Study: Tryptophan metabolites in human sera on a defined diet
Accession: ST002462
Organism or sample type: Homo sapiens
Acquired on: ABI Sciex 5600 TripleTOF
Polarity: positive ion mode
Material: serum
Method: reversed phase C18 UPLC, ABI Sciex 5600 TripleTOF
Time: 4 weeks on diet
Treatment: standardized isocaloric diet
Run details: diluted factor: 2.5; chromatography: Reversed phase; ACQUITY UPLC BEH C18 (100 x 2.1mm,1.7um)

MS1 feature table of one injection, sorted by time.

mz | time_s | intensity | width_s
124.976 | 21 | 4.9e2 | 21
126.067 | 21 | 3.5e2 | 9
226.285 | 21 | 3.1e2 | 14
115.974 | 21 | 2.9e2 | 23
128.982 | 21 | 2.7e2 | 11
205.109 | 21 | 2.6e2 | 9
184.981 | 21 | 2.3e2 | 23
115.097 | 21 | 2.3e2 | 14
234.006 | 21 | 2.3e2 | 9
367.341 | 21 | 2.2e2 | 25
113.141 | 21 | 1.8e2 | 16
127.158 | 21 | 1.6e2 | 14
303.916 | 21 | 1.3e2 | 18
151.126 | 21 | 1.3e2 | 14
355.107 | 21 | 1.2e2 | 16
121.076 | 21 | 1.1e2 | 16
114.065 | 21 | 8.9e1 | 14
131.130 | 21 | 8.8e1 | 9
155.122 | 21 | 8.8e1 | 14
170.134 | 21 | 8.4e1 | 23
118.951 | 21 | 8.4e1 | 25
234.119 | 21 | 7.8e1 | 28
181.105 | 21 | 6.9e1 | 18
179.125 | 21 | 6.9e1 | 25
135.093 | 21 | 6.0e1 | 14
174.092 | 21 | 5.1e1 | 25
153.107 | 23 | 4.8e1 | 18
158.017 | 23 | 4.8e1 | 23
120.090 | 23 | 3.7e1 | 25
384.348 | 25 | 2.2e2 | 14
102.062 | 25 | 1.3e2 | 16
143.095 | 25 | 1.2e2 | 9
145.146 | 25 | 1.1e2 | 21
181.115 | 25 | 1.0e2 | 11
98.068 | 25 | 1.0e2 | 23
227.161 | 25 | 7.7e1 | 9
118.947 | 25 | 6.9e1 | 16
260.965 | 25 | 6.2e1 | 21
141.068 | 25 | 6.0e1 | 16
125.108 | 25 | 5.7e1 | 32
